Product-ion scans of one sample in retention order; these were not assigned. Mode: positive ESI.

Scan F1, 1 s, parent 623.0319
623.0314:100
540.0042:89
477.9856:34
558.0146:27
393.9623:20
475.9888:19
455.9826:15
413.9694:12
415.9651:12
331.9416:10
541.0065:9
351.9507:7
289.9287:6
457.9803:5

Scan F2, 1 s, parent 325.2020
325.2002:100
163.1241:7
158.0427:6
169.0697:6
171.0985:6
157.0756:6
180.0867:6
188.9069:6
130.9746:5
147.0895:5

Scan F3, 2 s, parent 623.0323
623.0319:100
540.0035:88
477.9850:37
558.0158:32
393.9632:20
475.9887:20
455.9818:18
415.9643:14
331.9420:12
413.9684:12
541.0067:10
351.9496:7
457.9782:7
289.9283:5

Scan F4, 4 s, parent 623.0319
623.0320:100
540.0037:85
477.9844:32
558.0157:29
393.9623:20
475.9884:20
455.9814:17
413.9706:12
331.9415:10
415.9641:10
541.0048:10
289.9295:7
351.9497:6
457.9767:5

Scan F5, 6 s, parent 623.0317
623.0314:100
540.0033:87
477.9846:34
558.0156:27
393.9622:20
475.9878:18
455.9837:16
413.9698:13
415.9655:13
541.0063:10
331.9417:9
289.9283:7
351.9508:7
457.9785:5

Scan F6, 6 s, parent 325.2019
325.2024:100
105.0398:10
242.9046:7
232.1124:7
240.8956:6
188.9054:6
211.0407:6
206.9053:5

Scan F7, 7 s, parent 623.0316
623.0319:100
540.0034:83
477.9849:33
558.0145:24
393.9626:23
475.9896:19
455.9824:15
415.9659:12
413.9689:11
331.9435:9
541.0078:9
351.9492:8
457.9777:5
289.9307:4

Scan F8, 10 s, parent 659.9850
341.1976:100
355.2142:71
355.1794:55
325.2046:52
357.1921:43
339.1788:27
343.2129:24
342.1999:20
327.2143:16
353.1982:15
356.2186:14
340.1831:14
356.1790:14
358.2023:11

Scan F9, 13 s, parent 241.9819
186.0775:100
218.9647:66
162.9690:54
190.9666:47
182.9399:33
137.0431:29
200.9524:29
230.0712:29
154.9423:26
126.9437:26
108.9306:25
144.9559:22
172.9542:21
184.0617:21

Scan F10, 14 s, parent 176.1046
176.1051:100
84.9929:88
174.0892:80
88.9886:58
117.0243:52
128.0783:20
116.0765:18
114.0600:18
84.0454:14
71.0103:10
89.0248:10
144.0733:9
75.0064:8
85.9972:6

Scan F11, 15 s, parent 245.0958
186.0775:100
245.0960:45
230.0711:30
137.0430:30
184.0618:25
150.0525:21
151.0598:10
209.0719:10
155.0552:8
163.0614:7
168.0652:6
185.0688:6
199.0499:6
138.0496:6

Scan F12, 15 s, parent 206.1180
206.1184:100
87.0091:26
115.0078:25
88.0163:21
84.9924:17
82.9766:17
147.0384:16
146.0909:13
94.0311:10
89.0244:10
88.9888:9
134.0167:8
118.0197:7
119.0397:6

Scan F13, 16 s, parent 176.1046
176.1044:100
84.9930:88
174.0889:76
88.9881:59
117.0244:44
114.0606:19
116.0758:16
128.0771:14
84.0450:12
161.0218:11
71.0123:9
144.0758:8
107.0018:7
118.0313:6

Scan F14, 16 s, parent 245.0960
186.0774:100
245.0958:47
137.0426:34
230.0712:29
184.0611:25
150.0526:19
209.0722:12
187.0804:9
151.0596:9
155.0548:7
183.0535:6
168.0651:6
163.0612:6
199.0861:6

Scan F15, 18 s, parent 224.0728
178.0630:100
146.0332:81
176.0471:49
118.0347:38
151.0495:28
161.0223:24
147.0401:19
103.0216:11
131.0202:9
163.0404:9
162.0280:9
133.0236:9
179.0665:8
137.0313:7

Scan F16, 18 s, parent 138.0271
138.0270:100
94.0310:54
92.0152:37
110.0283:17
93.0224:16
77.9973:13
96.0100:7
79.0045:6
64.9994:4
136.0109:4
95.0338:3
125.0167:2
80.0133:2
65.9961:1

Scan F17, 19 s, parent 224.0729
178.0629:100
146.0332:76
176.0472:43
118.0344:37
151.0486:25
147.0405:19
161.0222:18
133.0238:10
103.0218:10
131.0204:9
162.0288:9
137.0320:8
177.0508:7
163.0429:7

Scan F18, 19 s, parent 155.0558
109.0444:100
110.0518:66
155.0557:52
95.0267:23
137.0433:14
111.0577:6
138.0467:2
68.0096:2

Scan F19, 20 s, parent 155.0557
109.0441:100
110.0518:57
155.0559:42
95.0266:20
137.0437:9
111.0576:9
68.0111:5
96.0300:1

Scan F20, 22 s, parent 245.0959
186.0771:100
245.0951:58
230.0708:37
137.0434:36
184.0599:27
150.0523:25
155.0552:17
209.0720:16
153.0399:9
185.0675:9
136.0345:9
187.0789:8
163.0624:8
199.0482:8

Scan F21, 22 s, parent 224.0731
178.0631:100
146.0332:85
176.0475:50
118.0342:49
151.0497:24
147.0397:20
161.0204:16
163.0412:13
131.0205:10
179.0660:9
180.0775:7
133.0251:7
92.9984:6
134.0365:6

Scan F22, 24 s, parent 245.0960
186.0767:100
245.0951:55
137.0431:39
230.0717:36
184.0621:35
150.0518:26
155.0562:18
163.0616:17
209.0708:16
185.0685:12
151.0594:12
199.0856:10
149.0448:9
199.0529:8

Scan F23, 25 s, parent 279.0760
124.0571:100
204.0225:62
108.0124:57
155.9857:54
186.0105:40
92.0150:27
213.0933:25
279.0762:16
122.0409:9
125.0590:7
95.0265:5
109.0155:4
205.0258:4
187.0131:3

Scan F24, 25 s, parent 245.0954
186.0775:100
245.0944:38
137.0433:33
230.0706:29
184.0610:21
150.0513:18
151.0594:11
138.0492:8
155.0542:8
185.0693:8
209.0709:7
183.0533:7
187.0826:6
163.0594:6

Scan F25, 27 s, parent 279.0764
124.0572:100
108.0125:59
204.0229:49
155.9854:42
92.0153:31
186.0107:31
213.0933:20
279.0756:10
122.0414:8
125.0592:5
95.0260:4
109.0161:4
123.0488:3
110.0275:3

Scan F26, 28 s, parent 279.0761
124.0574:100
108.0126:62
204.0230:50
155.9857:43
92.0149:33
186.0107:30
213.0934:23
279.0753:9
125.0593:9
122.0419:8
95.0258:5
163.0508:4
109.0159:4
65.0000:4

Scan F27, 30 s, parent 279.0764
124.0573:100
108.0123:66
155.9852:60
204.0241:53
186.0090:32
92.0152:29
163.0491:27
279.0777:20
213.0947:20
122.0413:13
125.0615:12
84.9257:11
123.0470:9
135.0512:8

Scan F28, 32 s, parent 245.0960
186.0775:100
245.0962:56
230.0725:40
184.0636:39
137.0420:38
209.0687:25
155.0562:16
151.0592:14
150.0489:12
187.0754:9
183.0523:9
212.0606:9
199.0467:8
199.0848:8

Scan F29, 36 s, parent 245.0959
186.0771:100
245.0962:82
230.0703:51
137.0430:43
184.0616:24
168.0667:24
187.0806:14
155.0546:13
163.0587:12
199.0862:12
150.0502:12
209.0684:12
199.0483:12
138.0508:11

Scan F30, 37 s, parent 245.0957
186.0773:100
245.0970:36
184.0617:22
230.0694:21
209.0710:18
137.0430:17
150.0523:17
168.0617:11
183.0544:9
155.0555:9
151.0585:7
163.0573:7
105.0379:6
185.0714:5

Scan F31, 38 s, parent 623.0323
623.0315:100
540.0036:87
477.9852:32
558.0140:30
393.9621:18
475.9891:18
455.9832:16
415.9664:13
413.9695:13
541.0065:11
331.9428:10
351.9483:6
457.9764:6
289.9307:5

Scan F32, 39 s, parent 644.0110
325.2029:100
327.2170:47
339.1828:32
326.2075:27
341.1989:27
644.0059:15
328.2214:11
340.1877:8
342.2014:8
602.0237:7
343.2101:6
345.2298:4
357.2043:4
357.1443:4

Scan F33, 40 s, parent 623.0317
623.0317:100
540.0033:86
477.9854:34
558.0146:27
475.9886:20
393.9632:18
455.9812:14
413.9707:13
415.9656:11
331.9437:9
541.0063:9
351.9499:8
289.9300:5
457.9786:5

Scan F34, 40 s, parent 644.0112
325.2017:100
341.1960:38
327.2160:30
339.1822:26
326.2086:16
602.0233:12
343.2114:11
342.2037:9
328.2188:7
644.0138:7
343.1746:5
327.1792:5
427.1940:4
359.1792:4

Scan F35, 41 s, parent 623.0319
623.0314:100
540.0032:82
477.9833:30
558.0151:28
475.9903:19
393.9623:18
455.9818:16
413.9693:13
415.9660:10
541.0058:9
331.9415:9
351.9503:8
289.9280:5
457.9774:5

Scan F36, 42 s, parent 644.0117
325.2027:100
327.2172:37
341.1956:31
339.1835:24
326.2052:22
644.0147:14
328.2200:11
343.2132:9
342.1986:6
602.0187:6
355.2257:4
340.1866:3
337.1710:3
197.0928:3

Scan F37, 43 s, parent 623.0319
623.0325:100
540.0039:84
477.9850:33
558.0145:27
393.9619:18
475.9897:18
455.9821:13
415.9649:12
413.9700:11
331.9427:11
541.0057:8
351.9486:7
289.9287:6
457.9789:6

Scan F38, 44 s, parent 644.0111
325.2014:100
327.2173:51
341.2005:37
339.1818:32
326.2050:28
644.0093:22
602.0259:13
343.2168:9
328.2239:9
340.1799:9
342.1987:9
622.0330:4
343.1798:4
327.1774:3

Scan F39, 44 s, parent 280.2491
280.2489:100
119.0544:14
161.1081:13
109.0691:12
95.0511:10
107.0548:9
121.0715:9
105.0380:9
81.0329:7
147.0909:6
96.0574:5
110.0727:5
129.0428:5
108.0108:5

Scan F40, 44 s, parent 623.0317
623.0318:100
540.0035:80
477.9851:29
558.0150:25
475.9893:18
393.9631:16
455.9825:15
413.9688:11
415.9656:10
331.9427:9
541.0071:8
351.9500:7
457.9769:5
289.9286:4

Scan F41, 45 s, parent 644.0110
325.2020:100
327.2169:45
341.1976:36
326.2057:25
339.1823:24
644.0121:16
328.2200:12
602.0243:9
340.1867:8
342.1992:8
345.2289:4
343.2048:4
329.2217:4
337.2039:3

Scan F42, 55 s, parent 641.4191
325.2012:100
327.2176:39
339.1801:29
341.1973:27
326.2041:17
602.0208:9
323.1827:8
337.1623:6
343.2138:5
340.1801:3
342.2040:3
327.1850:3
329.1965:2
361.2185:2

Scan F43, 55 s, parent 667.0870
622.0276:100
361.2242:78
362.2292:31
355.2137:30
363.2354:14
353.2003:9
623.0200:9
369.1986:8
355.1788:7
356.2135:6
325.2048:5
367.2110:4
324.8775:4
328.2405:3

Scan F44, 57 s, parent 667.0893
361.2253:100
622.0273:75
355.2162:39
362.2287:28
325.2036:18
353.2014:17
623.0302:13
353.1595:8
326.2062:7
540.0092:5
327.2137:5
194.9137:5
288.9122:5
147.0889:4

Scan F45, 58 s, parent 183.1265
72.0426:100
97.9344:16
176.9570:13
84.9244:6
73.0475:6
72.8990:6
140.9324:5
158.9431:5
150.9818:5
118.9116:4
131.9472:4
127.0664:3

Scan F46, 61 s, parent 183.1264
72.0428:100
97.9350:12
113.9328:12
84.9264:9
176.9602:8
140.9341:7
97.9589:6
158.9447:6
112.9266:5
122.9198:4
108.0155:4
118.9102:4

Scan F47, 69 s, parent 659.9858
355.2133:100
341.2002:73
325.2013:60
357.1933:56
355.1798:46
359.2103:36
343.2136:30
356.2145:29
327.2175:26
339.1813:25
342.1959:18
343.1761:17
326.2128:14
340.1864:14

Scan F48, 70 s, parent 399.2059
399.2052:100
115.9284:28
133.9414:25
339.1855:25
113.9316:8
208.9467:7
74.8979:6
359.2043:6
341.1956:6
290.9250:5
289.9348:5

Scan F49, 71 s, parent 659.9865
355.2146:100
355.1755:63
341.1974:56
357.1931:43
359.2073:38
339.1801:33
325.2041:33
356.2195:29
327.2183:22
343.2112:22
342.1978:19
356.1828:15
340.1873:14
353.1998:13

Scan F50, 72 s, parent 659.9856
355.2141:100
341.1967:66
325.2026:62
355.1798:45
357.1915:44
339.1804:33
359.2079:25
356.2180:24
343.2128:20
326.2036:17
361.2247:14
353.1994:11
602.0247:11
327.2218:10

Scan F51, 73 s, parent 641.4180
325.2023:100
327.2183:42
339.1820:27
326.2069:24
341.1987:19
602.0296:7
342.2010:6
343.2105:5
340.1888:5
337.1652:5
328.2163:3
323.1827:3
540.0229:2
329.1674:2

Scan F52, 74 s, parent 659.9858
355.2140:100
325.2003:66
341.1987:54
355.1789:49
357.1909:41
359.2061:32
327.2212:21
326.2076:21
339.1837:21
356.2136:19
342.2000:19
356.1829:15
361.2264:14
343.2155:12

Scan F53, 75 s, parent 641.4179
325.2014:100
339.1813:30
327.2170:26
326.2033:26
341.1971:22
602.0187:10
340.1834:9
343.2153:8
328.2224:8
323.1853:7
342.2014:5
622.0374:3
603.0287:2
341.1540:2

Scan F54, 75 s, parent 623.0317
623.0322:100
540.0037:82
477.9847:31
558.0153:26
393.9629:19
475.9893:19
455.9827:14
415.9651:11
413.9687:11
541.0052:9
331.9410:9
351.9497:7
457.9773:5
289.9299:5

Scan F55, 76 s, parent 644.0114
325.2026:100
327.2181:35
341.1976:28
326.2087:23
339.1830:14
602.0197:9
342.2032:7
328.2251:7
343.2178:5
622.0281:5
340.1919:4
329.1207:3
343.1776:3
345.2268:2

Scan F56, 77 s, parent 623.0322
623.0315:100
540.0037:86
477.9851:33
558.0154:29
475.9891:17
455.9826:17
393.9625:16
415.9651:12
413.9689:12
331.9425:11
541.0056:10
351.9500:8
289.9294:6
457.9781:5

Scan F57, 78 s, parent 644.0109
325.2022:100
327.2164:52
341.1972:48
644.0109:25
326.2045:22
339.1817:21
328.2198:14
343.2150:12
342.2003:9
340.1869:8
345.2216:6
602.0188:6
357.1921:5
329.2214:4

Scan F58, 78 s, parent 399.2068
399.2065:100
133.9428:18
115.9293:17
339.1798:10
131.9453:8
373.9731:8
188.8928:7
313.1983:7
341.2019:7
360.1840:7
148.9840:6
250.9221:5
351.9462:5
307.9708:5

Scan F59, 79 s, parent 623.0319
623.0319:100
540.0042:89
477.9844:37
558.0150:27
475.9898:21
393.9630:21
455.9807:18
413.9706:13
415.9660:12
331.9423:10
541.0067:10
351.9500:9
289.9305:6
457.9800:6

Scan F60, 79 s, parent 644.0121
325.2021:100
327.2165:63
326.2061:36
341.1961:34
339.1832:30
644.0084:14
342.1989:9
328.2220:9
602.0214:9
343.2111:8
340.1880:7
622.0323:4
345.2258:4
329.2325:4

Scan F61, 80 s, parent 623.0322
623.0314:100
540.0035:81
477.9839:31
558.0152:29
393.9633:19
475.9888:16
455.9825:15
415.9663:11
413.9686:11
331.9421:10
541.0060:8
289.9290:6
351.9494:6
457.9770:6

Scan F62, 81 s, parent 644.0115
325.2027:100
327.2166:46
326.2037:31
341.2002:27
339.1824:21
644.0099:12
343.2178:11
340.1867:7
342.1989:5
328.2194:5
343.1805:4
602.0112:3
344.2144:3
622.0447:3

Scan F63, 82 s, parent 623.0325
623.0323:100
540.0043:77
477.9854:29
558.0150:27
393.9630:19
475.9892:16
455.9828:13
415.9646:11
413.9687:10
541.0071:9
331.9421:9
351.9501:7
289.9295:7
457.9753:5

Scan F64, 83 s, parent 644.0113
325.2025:100
327.2177:44
341.1975:29
326.2051:25
339.1834:22
644.0100:15
343.2124:8
602.0239:7
340.1857:6
328.2229:6
342.1982:5
329.2273:3
345.2298:3
358.1970:2

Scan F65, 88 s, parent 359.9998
357.1937:100
133.0723:90
119.0533:69
159.0898:61
131.0579:58
358.1932:57
225.1435:55
197.1097:55
93.0397:51
173.1094:48
143.0557:43
149.0654:42
175.1284:41
187.0863:39

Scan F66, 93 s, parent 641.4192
325.2018:100
327.2164:34
326.2073:24
341.1997:20
339.1823:18
602.0156:10
343.2096:7
328.2235:5
323.1870:5
340.1846:4
582.0089:3
342.2057:3
622.0360:3
359.1887:2

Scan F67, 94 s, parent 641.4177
325.2016:100
339.1832:41
327.2169:38
326.2059:21
341.1957:20
340.1883:11
602.0234:9
323.1880:7
328.2206:7
342.2027:5
337.1678:5
622.0383:4
343.2184:4
357.1916:3

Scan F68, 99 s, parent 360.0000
357.1964:100
119.0569:64
358.1965:49
213.1443:33
183.0909:31
107.0520:29
133.0401:27
281.1775:26
299.1893:25
171.0900:24
153.0652:23
223.1306:23
206.9058:23
253.1807:21

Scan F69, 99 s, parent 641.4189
325.2025:100
339.1809:38
327.2170:37
341.1972:28
326.2047:24
602.0209:13
342.2027:6
340.1817:5
323.1905:4
343.1777:3
357.1949:3
324.1896:3
343.2102:3
377.1501:3

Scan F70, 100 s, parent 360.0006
357.1934:100
358.1960:86
339.1840:38
163.0866:36
133.0741:36
199.1273:31
119.0539:31
105.0377:25
338.8945:25
301.2050:23
121.9546:22
211.1262:21
131.0552:20
114.9212:19

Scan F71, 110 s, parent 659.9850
355.2137:100
341.1973:75
325.2025:69
355.1779:65
357.1924:52
343.2120:40
359.2123:38
356.2177:30
342.1992:25
339.1803:22
326.2022:18
361.2291:17
356.1861:17
327.2144:16

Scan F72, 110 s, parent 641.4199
325.2016:100
327.2177:46
341.1967:35
339.1813:35
326.2049:29
602.0273:13
342.2008:12
328.2213:10
622.0308:5
343.2121:5
323.1871:5
357.1908:4
335.1693:4
340.1940:4

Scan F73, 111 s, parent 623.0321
623.0323:100
540.0032:88
477.9848:32
558.0160:28
393.9627:19
475.9893:18
455.9810:18
413.9701:11
415.9657:10
331.9435:10
541.0051:8
351.9491:6
353.9470:5
289.9297:5

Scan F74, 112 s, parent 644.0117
325.2019:100
327.2185:44
326.2043:36
341.1964:35
339.1809:22
644.0128:12
343.2142:10
328.2203:8
342.2013:7
340.1810:4
357.1919:4
602.0226:3
373.1544:3
329.1262:2

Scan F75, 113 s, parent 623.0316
623.0312:100
540.0037:85
477.9855:33
558.0148:26
393.9627:20
475.9891:19
455.9821:16
413.9698:13
415.9660:12
331.9422:11
541.0071:9
351.9490:9
289.9289:6
457.9781:5

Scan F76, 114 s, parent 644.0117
325.2014:100
327.2172:40
339.1813:23
341.1979:23
326.2058:22
644.0109:13
343.2132:9
602.0263:8
328.2227:7
342.2013:7
340.1854:5
517.9993:3
329.2331:3
220.9169:2

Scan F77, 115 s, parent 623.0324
623.0316:100
540.0039:82
477.9842:28
558.0138:23
475.9898:18
393.9624:17
455.9824:17
413.9711:11
415.9663:11
331.9424:9
541.0067:8
351.9495:7
289.9287:6
457.9778:5

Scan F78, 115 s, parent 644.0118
325.2021:100
327.2184:56
326.2029:31
341.1992:28
339.1807:27
644.0118:17
342.2024:14
328.2192:11
602.0217:10
340.1875:9
343.2127:8
341.1608:4
477.9821:3
405.1841:3

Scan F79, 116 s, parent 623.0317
623.0320:100
540.0036:92
477.9845:36
558.0141:28
475.9895:21
393.9620:19
455.9815:18
413.9696:12
331.9420:11
415.9658:11
541.0073:9
351.9488:8
457.9774:6
289.9292:5

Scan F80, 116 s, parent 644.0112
325.2026:100
327.2173:52
339.1829:35
341.1963:32
326.2046:29
644.0145:14
602.0264:12
328.2215:11
342.2032:10
343.2158:9
340.1805:6
622.0280:5
345.2286:4
582.0170:3

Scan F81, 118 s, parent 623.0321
623.0322:100
540.0035:81
477.9842:30
558.0151:28
393.9622:20
475.9892:17
455.9817:16
413.9708:13
415.9657:10
541.0063:9
331.9423:9
351.9499:7
457.9784:5
289.9287:5

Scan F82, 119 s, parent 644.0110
325.2017:100
341.1976:45
327.2170:41
644.0155:25
326.2047:22
339.1834:17
328.2222:14
602.0199:14
342.2010:13
343.2120:8
340.1855:6
323.1815:5
603.0200:4
622.0355:4

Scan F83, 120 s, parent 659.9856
341.1960:100
355.2137:81
357.1924:80
325.2020:61
355.1777:55
359.2052:46
358.1960:37
339.1857:35
343.2126:27
356.2182:21
327.2200:14
602.0321:14
361.2251:12
356.1797:11

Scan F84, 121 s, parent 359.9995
357.1898:100
185.1081:46
159.0900:42
145.0732:41
201.1389:38
143.0579:37
105.0354:36
187.1270:35
358.1976:33
169.0747:33
203.0838:32
133.0726:31
198.1101:30
95.0506:30

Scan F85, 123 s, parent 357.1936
357.1948:100
355.2110:33
355.1790:28
159.0922:8
145.0713:7
163.0527:6
91.0206:5
90.9409:5
267.8679:5
107.0574:5
286.8742:5
129.0416:4
93.0345:4
197.0319:4

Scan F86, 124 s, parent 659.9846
357.1947:100
359.2089:96
325.2014:52
355.2109:47
355.1794:47
341.1960:45
327.2167:27
343.2129:24
358.1964:21
361.2256:21
356.1793:15
356.2163:15
342.1982:14
360.2162:10

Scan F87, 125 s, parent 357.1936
357.1932:100
355.2113:24
355.1797:13
119.0565:4
214.8958:3
131.0555:3
169.0813:3
197.1116:3
117.0410:2
253.9228:2

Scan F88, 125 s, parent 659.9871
357.1936:100
325.2013:40
355.2142:37
341.1966:32
359.2082:31
355.1767:30
327.2170:24
358.1996:18
343.2117:18
339.1795:14
360.2096:12
356.1805:10
326.2059:10
356.2159:9

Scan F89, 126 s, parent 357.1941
357.1929:100
355.1805:19
355.2110:16
105.0363:5
339.1802:4
224.9230:4
129.0434:3
175.1280:3
197.1069:3
84.9243:3
301.2021:3
188.8996:3
183.0927:3
188.0748:3

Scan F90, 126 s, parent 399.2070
399.2068:100
339.1801:20
115.9285:16
341.1986:13
198.1638:8
133.9414:5
355.1532:4
247.9155:3
342.1964:3
166.9969:3
329.9505:3
294.8908:3
375.1844:3
133.0683:3

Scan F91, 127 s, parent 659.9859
357.1940:100
341.1962:66
355.2154:64
325.2041:58
359.2103:54
355.1766:44
358.1992:32
343.2088:26
339.1883:25
356.2177:22
342.1989:19
327.2125:15
361.2205:14
360.2144:13

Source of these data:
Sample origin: Sarcophyton glaucum
Acquired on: maXis
Study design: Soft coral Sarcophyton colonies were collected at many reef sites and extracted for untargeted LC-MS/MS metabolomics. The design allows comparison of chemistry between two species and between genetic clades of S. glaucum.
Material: soft coral tissue, dried
Genotype: clade F
Latitude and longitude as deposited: 6.98 N, 134.22 E
Extract: dichloromethane-methanol (1:1)
Method: C18 reverse phase, ESI positive, maXis
Project: Sarcophyton coral samples from Palau
Keywords: coral
